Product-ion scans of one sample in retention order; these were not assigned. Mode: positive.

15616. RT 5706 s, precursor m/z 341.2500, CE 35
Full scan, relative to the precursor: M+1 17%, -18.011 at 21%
strong (>30%): 323.363
medium (5-30%): 142.909 173.031 247.250
weak (<5%): 116.932 133.073 135.066 169.166 183.043 205.086 211.020 219.025 223.034 231.064 245.279 253.291 255.258 285.191 287.299 305.219 313.042 325.922

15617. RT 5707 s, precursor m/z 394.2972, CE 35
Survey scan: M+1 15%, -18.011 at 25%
strong (>30%): 359.022 362.997 376.226 377.185
medium (5-30%): 132.822 142.953 150.071 205.001 207.049 215.175 241.136 264.136 268.797 271.182 295.225 308.195 327.073 333.968 341.199 344.735 353.041 366.272

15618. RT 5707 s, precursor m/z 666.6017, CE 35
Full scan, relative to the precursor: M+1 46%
strong (>30%): 228.906 554.036 585.179 610.599 648.292
medium (5-30%): 217.100 264.005 272.290 303.281 311.138 349.892 382.373 398.906 437.504 463.292 557.402 588.145 606.520 608.532 617.669 619.959 649.091

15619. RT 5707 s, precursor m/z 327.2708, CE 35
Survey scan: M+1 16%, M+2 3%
strong (>30%): 310.201
medium (5-30%): 228.090 250.230 279.257 297.069
weak (<5%): 129.027 130.102 141.962 143.020 157.034 169.162 169.825 183.040 199.187 213.134 214.192 222.261 227.199 249.268 268.180 292.272 311.117

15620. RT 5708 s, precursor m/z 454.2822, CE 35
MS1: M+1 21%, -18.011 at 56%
strong (>30%): 277.263 295.210 318.019 413.073 436.205
medium (5-30%): 174.924 209.250 222.959 262.886 275.896 405.217

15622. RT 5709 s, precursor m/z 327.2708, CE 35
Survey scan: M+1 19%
strong (>30%): 310.225
medium (5-30%): 228.124 250.222 279.188 297.046
weak (<5%): 110.895 144.975 158.075 185.088 196.836 198.978 213.085 214.198 215.941 242.216 249.292 281.030 282.252 292.281 293.043 300.254 311.228

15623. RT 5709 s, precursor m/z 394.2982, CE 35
strong (>30%): 353.163 359.088 365.372 376.169
medium (5-30%): 141.063 150.999 168.004 175.155 185.963 192.013 205.174 267.089 282.211 292.298 294.179 323.075 327.172 344.951 363.426 377.021 378.927 385.229

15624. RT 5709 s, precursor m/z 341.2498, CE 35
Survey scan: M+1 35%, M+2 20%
strong (>30%): 323.271
medium (5-30%): 211.047
weak (<5%): 122.960 130.921 134.981 148.930 169.047 173.013 175.196 183.182 187.031 189.047 197.007 233.257 245.190 247.180 281.165 295.283 297.138 299.211 305.220 324.317

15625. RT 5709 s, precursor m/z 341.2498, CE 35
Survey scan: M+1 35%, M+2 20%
strong (>30%): 325.269
medium (5-30%): 307.240
weak (<5%): 109.150 132.949 170.837 174.965 207.076 247.215 249.135 272.895 301.301

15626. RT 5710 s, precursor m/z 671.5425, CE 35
strong (>30%): 653.578
medium (5-30%): 265.273 418.964 535.358 592.052 598.003 635.664 655.205
weak (<5%): 283.333 341.333 347.177 560.965 569.591 585.372 611.466 612.596 615.414 617.552 624.615 625.445 636.313 640.959

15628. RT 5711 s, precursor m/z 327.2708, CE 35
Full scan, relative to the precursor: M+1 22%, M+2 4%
strong (>30%): 310.174
medium (5-30%): 250.152 279.196 297.132
weak (<5%): 112.104 129.058 143.088 213.100 214.054 228.247 229.980 248.945 251.855 282.230 292.260 299.796 311.046

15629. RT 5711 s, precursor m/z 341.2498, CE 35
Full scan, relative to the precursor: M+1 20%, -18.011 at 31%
strong (>30%): 325.239
medium (5-30%): 307.179
weak (<5%): 110.901 136.954 175.104 189.032 239.275 248.984 255.092 269.300 283.336 288.215 294.239 297.127 302.179

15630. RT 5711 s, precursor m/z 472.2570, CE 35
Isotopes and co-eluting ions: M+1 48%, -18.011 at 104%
strong (>30%): 425.934 453.766 454.367
medium (5-30%): 137.052 217.200 311.249 334.124 335.154 365.375 395.194 408.254 411.197 415.296 418.247 419.202 423.302 424.199 426.742 431.527 436.350 441.210 463.301

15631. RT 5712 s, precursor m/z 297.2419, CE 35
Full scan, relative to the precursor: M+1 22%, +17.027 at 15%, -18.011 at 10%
strong (>30%): 280.324
medium (5-30%): 239.130 240.265 262.124 263.062 281.305
weak (<5%): 138.935 140.137 154.135 156.057 179.160 197.114 198.224 199.101 204.143 225.120 245.142 250.241 252.144 254.211 255.832 271.887

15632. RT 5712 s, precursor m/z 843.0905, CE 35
strong (>30%): 573.490 683.565 789.825 825.302
medium (5-30%): 431.262 492.168 591.187 656.010 673.669 721.653 755.684 783.396 808.463
weak (<5%): 798.387

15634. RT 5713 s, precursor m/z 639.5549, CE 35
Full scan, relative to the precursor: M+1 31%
strong (>30%): 369.292 371.361 389.346 406.794 611.775 621.362
medium (5-30%): 187.049 292.328 347.254 387.324 407.440 414.027 477.950 545.427 562.748 563.366 583.476 586.017 595.788 600.382 602.890 609.488

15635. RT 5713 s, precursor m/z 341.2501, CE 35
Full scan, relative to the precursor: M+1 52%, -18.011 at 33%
strong (>30%): 325.216
weak (<5%): 132.827 151.026 161.094 163.199 193.156 246.159 271.264 272.874 274.992 280.964 287.061 307.350 312.146 316.154

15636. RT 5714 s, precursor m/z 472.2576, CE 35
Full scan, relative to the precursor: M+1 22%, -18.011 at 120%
strong (>30%): 418.400 426.334 454.055
medium (5-30%): 161.013 165.110 172.983 176.006 176.841 218.224 221.008 279.247 332.997 372.974 405.396 414.078 430.170 431.261 436.659 440.899 454.681
weak (<5%): 389.390 423.270

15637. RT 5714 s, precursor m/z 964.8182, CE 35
strong (>30%): 843.261 935.084
medium (5-30%): 444.271 548.429 638.721 652.253 834.832 903.243 946.487

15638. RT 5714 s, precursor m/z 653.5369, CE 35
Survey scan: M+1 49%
strong (>30%): 636.634
medium (5-30%): 323.300 355.315 382.361 383.397 384.253 444.417 456.386 471.328 600.614 613.367 619.246 623.240 635.542
weak (<5%): 271.111 346.355 401.468 432.362 497.175 507.151 599.746 605.397

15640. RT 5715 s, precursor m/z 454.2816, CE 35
strong (>30%): 436.052
medium (5-30%): 172.930 181.209 221.263 230.099 235.166 246.999 293.146 297.300 339.159 353.383 363.937 377.372 381.251 382.366 386.970 401.383 408.674
weak (<5%): 149.046 203.911 329.187 431.286

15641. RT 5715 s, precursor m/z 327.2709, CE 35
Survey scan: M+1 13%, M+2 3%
strong (>30%): 311.147
medium (5-30%): 229.032 250.197 251.144 252.974 293.328 298.018
weak (<5%): 129.862 145.144 166.981 170.948 173.053 174.867 185.067 197.227 213.164 215.154 249.149 282.924 299.111 300.994 311.898

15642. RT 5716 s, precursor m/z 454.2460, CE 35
strong (>30%): 363.827 401.141 408.148 418.918 436.234
medium (5-30%): 151.029 160.896 174.966 224.966 239.108 310.943 353.299 361.994 367.203 369.295 370.953 379.997 384.798 405.230 409.047 425.233 435.285

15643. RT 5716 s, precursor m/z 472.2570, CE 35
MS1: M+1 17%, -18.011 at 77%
strong (>30%): 423.179 426.153 430.452 436.864 454.007
medium (5-30%): 147.179 162.078 209.129 217.902 268.270 279.100 332.341 346.775 375.320 411.716 412.472 418.468 419.347 428.254 445.294 455.045 457.116

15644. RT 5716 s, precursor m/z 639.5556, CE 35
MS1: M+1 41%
strong (>30%): 387.074 389.183 621.591
medium (5-30%): 314.935 319.229 327.038 369.313 370.786 371.418 377.087 391.312 393.336 406.932 411.758 478.749 547.179 573.487 586.242 594.028 598.341 611.596 622.707

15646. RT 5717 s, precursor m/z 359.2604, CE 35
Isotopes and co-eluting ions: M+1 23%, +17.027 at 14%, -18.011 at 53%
strong (>30%): 341.239
medium (5-30%): 251.259 265.207
weak (<5%): 120.996 132.963 233.197 253.294 275.167 313.187 315.162 323.239

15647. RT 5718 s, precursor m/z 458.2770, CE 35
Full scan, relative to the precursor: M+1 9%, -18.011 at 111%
strong (>30%): 440.103
medium (5-30%): 168.816 187.208 205.846 206.973 222.140 263.178 270.982 323.269 344.175 345.707 366.060 371.235 373.413 379.113 391.434 409.289 427.454 434.225 441.100
weak (<5%): 224.916 315.308

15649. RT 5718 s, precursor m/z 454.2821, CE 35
strong (>30%): 277.176 435.384 436.206
medium (5-30%): 132.908 146.993 151.138 162.950 174.996 185.234 200.980 259.291 278.962 292.236 299.013 321.153 345.335 351.224 404.969 408.496 409.191 423.082 437.060

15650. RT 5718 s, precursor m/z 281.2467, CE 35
strong (>30%): 183.119 239.259 245.250 263.209
medium (5-30%): 94.918 133.071 135.074 160.945 163.110 165.207 168.952 182.027 205.152 206.895 221.165 223.132 225.753 233.102 235.262 250.175 264.165 265.279

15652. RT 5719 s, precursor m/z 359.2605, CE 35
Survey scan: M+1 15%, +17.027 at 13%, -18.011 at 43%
strong (>30%): 341.314
medium (5-30%): 251.250
weak (<5%): 133.085 233.255 247.259 315.135 323.278

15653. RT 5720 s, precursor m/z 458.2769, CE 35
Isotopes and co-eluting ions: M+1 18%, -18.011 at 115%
strong (>30%): 439.668 440.313 441.246
medium (5-30%): 137.092 193.041 205.183 251.002 266.189 331.403 335.074 347.293 355.025 375.131 388.298 408.112 409.252 411.454 412.880 414.136 422.075 427.242 429.275

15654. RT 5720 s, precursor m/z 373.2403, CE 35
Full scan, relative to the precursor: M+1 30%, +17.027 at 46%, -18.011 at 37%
strong (>30%): 355.248
medium (5-30%): 287.027 316.262 337.203
weak (<5%): 120.939 131.002 175.023 181.195 197.094 229.105 238.779 249.155 255.029 261.283 265.126 271.071 283.023 311.307 331.759 339.046 353.420 356.328

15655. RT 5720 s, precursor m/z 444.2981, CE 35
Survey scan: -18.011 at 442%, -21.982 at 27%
strong (>30%): 426.322
medium (5-30%): 280.168 303.056 367.227 371.070 377.356 382.283 387.759 394.369 398.238 400.398 402.909 410.209 413.092 415.366 417.148 427.310 429.229
weak (<5%): 135.068 161.031 323.203 359.103

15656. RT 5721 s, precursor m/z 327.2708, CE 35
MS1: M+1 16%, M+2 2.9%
strong (>30%): 311.228
medium (5-30%): 229.034 251.134 252.858 280.029 298.131
weak (<5%): 117.037 131.058 144.063 145.031 147.068 157.038 170.929 174.839 201.109 215.126 222.852 267.734 287.973 293.264 295.172 312.014

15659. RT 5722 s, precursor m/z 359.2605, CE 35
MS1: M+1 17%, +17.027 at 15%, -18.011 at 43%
strong (>30%): 341.270
medium (5-30%): 247.114 251.239 265.279
weak (<5%): 121.001 233.288 253.088 315.241 323.357

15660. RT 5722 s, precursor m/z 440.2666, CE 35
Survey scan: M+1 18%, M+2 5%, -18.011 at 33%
strong (>30%): 422.130
medium (5-30%): 134.943 158.877 172.977 185.076 201.101 223.100 241.154 281.317 324.037 343.681 346.362 353.248 369.976 373.117 386.748 391.086 399.088 404.977 409.095 423.261 425.438

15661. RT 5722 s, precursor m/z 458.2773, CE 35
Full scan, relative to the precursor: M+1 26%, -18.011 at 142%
strong (>30%): 408.840 427.315 439.347 440.270
medium (5-30%): 157.163 159.854 169.078 184.835 246.099 314.326 367.367 381.291 388.755 395.073 400.206 417.660 422.220 441.151
weak (<5%): 148.870 318.676 391.055 411.255

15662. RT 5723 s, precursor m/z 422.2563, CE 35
strong (>30%): 180.908 183.068 265.240 326.949 337.417 355.317 357.180 373.136 386.686 403.820 404.858 413.740
medium (5-30%): 155.074 167.064 223.127 225.218 239.281 255.058 280.899 311.240 329.974 364.174

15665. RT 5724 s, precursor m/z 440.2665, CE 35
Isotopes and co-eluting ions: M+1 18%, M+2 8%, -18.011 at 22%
strong (>30%): 422.219
medium (5-30%): 171.010 245.113 249.190 277.057 281.293 289.733 295.174 297.222 298.260 346.220 353.193 369.171 370.998 372.813 387.296 388.767 391.012 396.182 404.962 421.433 425.122

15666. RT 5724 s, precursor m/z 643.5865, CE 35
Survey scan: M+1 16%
strong (>30%): 403.347 565.181 625.540
medium (5-30%): 244.003 267.075 372.719 407.421 408.038 449.304 459.329 513.227 562.359 576.438 583.570 592.364
weak (<5%): 361.092 370.270 422.796 558.487 608.589

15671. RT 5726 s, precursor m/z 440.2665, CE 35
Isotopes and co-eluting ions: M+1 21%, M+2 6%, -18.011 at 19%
strong (>30%): 409.369 422.157
medium (5-30%): 139.093 160.971 172.961 182.959 200.807 207.088 257.317 265.043 295.246 314.180 336.305 339.920 348.211 353.142 357.130 365.714 387.356 393.885 395.842 422.941

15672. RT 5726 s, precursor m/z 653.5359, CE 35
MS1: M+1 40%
strong (>30%): 635.276 635.891
medium (5-30%): 383.422 400.833 401.492 403.307 429.313 433.198 443.732 444.986 479.216 483.098 537.294 571.100 571.703 593.182 599.668 623.560
weak (<5%): 229.228 580.872 626.642 636.871

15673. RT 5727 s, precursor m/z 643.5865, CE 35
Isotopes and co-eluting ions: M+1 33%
strong (>30%): 300.159 369.281 390.219 404.740 428.852 511.256 598.059 625.626
medium (5-30%): 193.083 220.103 420.295 435.385 489.005 492.203 527.506 583.709 599.035 601.437 608.257 626.825

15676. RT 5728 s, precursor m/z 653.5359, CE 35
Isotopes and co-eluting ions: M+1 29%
strong (>30%): 635.639
medium (5-30%): 341.240 383.412 401.355 425.380 443.455 599.973 636.894
weak (<5%): 387.151 407.250 411.468 439.519 442.418 466.727 467.354 471.426 485.281 523.769 529.252 612.314 617.357 625.633

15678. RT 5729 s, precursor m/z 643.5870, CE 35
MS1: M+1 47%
strong (>30%): 205.198 325.179 343.209 352.655 389.380 594.548 607.959 616.375 620.851 634.701
medium (5-30%): 207.139 355.130 449.282 519.963 625.367

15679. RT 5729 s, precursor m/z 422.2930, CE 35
strong (>30%): 337.308 355.307 386.850 404.096 405.110
medium (5-30%): 173.063 195.000 209.148 253.243 272.824 279.240 283.243 284.963 297.267 319.381 333.406 351.300 353.380 356.916 372.700 381.166 394.338

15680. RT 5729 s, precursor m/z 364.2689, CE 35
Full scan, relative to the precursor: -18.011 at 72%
strong (>30%): 106.970 346.303 347.120
medium (5-30%): 128.942 140.952 150.975 155.093 162.925 185.231 193.037 207.077 247.835 265.240 266.961 311.114 312.079 327.239 333.002
weak (<5%): 197.104 228.262 323.111 344.082

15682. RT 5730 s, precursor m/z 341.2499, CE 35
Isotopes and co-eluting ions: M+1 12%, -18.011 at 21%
strong (>30%): 323.293
medium (5-30%): 211.020 247.237
weak (<5%): 120.880 135.170 143.020 151.113 157.112 161.162 169.010 172.937 183.120 213.007 231.094 233.178 253.284 281.837 287.181 295.167 299.236 313.293 324.090

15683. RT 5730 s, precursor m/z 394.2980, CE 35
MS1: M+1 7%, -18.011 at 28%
strong (>30%): 232.072 257.269 327.408 345.188 358.399 359.113 376.193 377.101
medium (5-30%): 140.816 168.958 187.073 193.249 296.115 313.154 317.068 322.329 323.284 335.709 341.377 348.038 363.056 385.413

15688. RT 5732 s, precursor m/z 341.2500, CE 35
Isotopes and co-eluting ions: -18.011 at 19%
strong (>30%): 323.264
medium (5-30%): 305.314
weak (<5%): 120.870 123.102 135.149 142.930 149.012 159.083 161.140 165.110 167.095 169.079 172.982 193.085 196.975 205.213 213.151 234.906 243.035 247.268 249.890 259.309

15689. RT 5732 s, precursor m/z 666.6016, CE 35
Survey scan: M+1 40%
strong (>30%): 253.210 289.252 401.014 605.746 612.898 617.782 625.644 643.071 647.915 648.766
medium (5-30%): 352.191 365.322 398.067 417.904 473.919 508.221 571.054 580.743 594.824 631.779 635.413 649.382

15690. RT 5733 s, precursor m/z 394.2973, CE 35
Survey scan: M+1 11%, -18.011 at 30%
strong (>30%): 376.274
medium (5-30%): 159.050 182.962 215.011 309.104 317.173 323.364 327.234 333.339 345.124 349.152 353.297 358.852 377.189
weak (<5%): 169.064 180.823 251.133 264.236 362.403 374.432 380.050

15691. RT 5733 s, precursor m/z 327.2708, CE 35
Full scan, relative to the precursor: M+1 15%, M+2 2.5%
strong (>30%): 310.230
medium (5-30%): 250.246 279.056 297.119 309.177
weak (<5%): 128.922 129.866 144.048 147.041 155.128 198.946 213.172 214.176 216.241 241.093 268.230 271.322 282.102 292.216 293.151 299.778 311.171

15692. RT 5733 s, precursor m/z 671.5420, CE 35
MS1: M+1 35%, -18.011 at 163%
strong (>30%): 653.544
medium (5-30%): 422.688 475.310 654.399
weak (<5%): 216.939 263.232 359.061 389.114 401.459 417.049 419.114 419.839 487.337 511.127 550.678 561.403 570.120 615.371 618.554 633.671 640.333 669.667

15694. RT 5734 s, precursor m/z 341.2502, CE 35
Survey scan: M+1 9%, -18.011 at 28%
strong (>30%): 323.362
medium (5-30%): 135.170 211.007 247.242 295.171 305.145
weak (<5%): 106.955 131.074 142.974 149.144 151.004 157.084 168.929 171.051 173.079 183.157 197.002 223.074 227.005 287.194 297.112 324.264

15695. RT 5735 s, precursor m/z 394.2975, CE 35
strong (>30%): 176.076 341.360 375.908
medium (5-30%): 143.133 178.961 184.898 199.160 229.169 247.236 282.933 291.168 303.790 310.286 320.333 327.274 328.778 344.995 348.251 353.172 367.454 374.401 376.930

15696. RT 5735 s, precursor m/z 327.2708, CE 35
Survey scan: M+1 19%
strong (>30%): 310.171
medium (5-30%): 250.098 279.246 297.062
weak (<5%): 129.079 130.088 142.992 156.077 174.057 177.174 213.217 214.103 227.236 228.089 232.208 248.855 268.081 281.267 282.063 292.322 300.207 311.191

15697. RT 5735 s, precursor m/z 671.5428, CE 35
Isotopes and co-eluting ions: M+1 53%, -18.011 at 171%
strong (>30%): 653.312
medium (5-30%): 256.152 265.302 327.088 399.160 401.246 419.319 443.497 607.258 622.233 626.096 653.985 666.951
weak (<5%): 389.315 417.087 466.031 511.355 518.454 597.692 600.026 601.187 617.602

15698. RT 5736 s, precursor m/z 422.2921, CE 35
strong (>30%): 157.183 265.271 327.307 329.902 333.403 337.323 341.373 355.371 357.123 378.286 387.014 390.950 404.157 405.290
medium (5-30%): 141.029 215.090 247.012 281.210 351.728 369.389 373.097 392.469

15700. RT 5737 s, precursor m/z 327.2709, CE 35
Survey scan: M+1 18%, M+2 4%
strong (>30%): 310.235
medium (5-30%): 279.135 282.179 297.123
weak (<5%): 129.942 139.121 142.964 154.999 166.095 199.019 213.174 214.263 228.089 249.150 250.255 254.011 268.335 292.101 293.213 307.378 311.122

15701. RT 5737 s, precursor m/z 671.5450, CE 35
strong (>30%): 653.023 653.660
medium (5-30%): 265.155 417.304 419.421 617.413
weak (<5%): 283.999 321.111 339.767 391.417 401.298 413.249 415.320 483.092 515.407 523.216 571.348 604.682 625.727 633.499 635.555 640.674

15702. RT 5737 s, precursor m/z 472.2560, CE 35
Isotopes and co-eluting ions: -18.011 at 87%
strong (>30%): 253.931 291.148 307.326 418.814 426.368 441.141 453.982 455.445
medium (5-30%): 170.973 176.879 219.081 278.072 316.896 370.849 375.226 380.959 411.789 427.118 437.353 444.341 448.814 464.037

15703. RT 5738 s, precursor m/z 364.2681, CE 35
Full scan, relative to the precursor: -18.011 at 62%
strong (>30%): 108.903 153.133 165.173 204.169 212.792 251.257 319.887 321.039 328.242 329.042 347.411 355.306
medium (5-30%): 112.943 133.026 161.138 166.962 211.104 221.971 258.095 275.128 306.245 312.783

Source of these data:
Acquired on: LTQ-FT (Thermo Fisher Scientific)
Run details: blank injection
Title: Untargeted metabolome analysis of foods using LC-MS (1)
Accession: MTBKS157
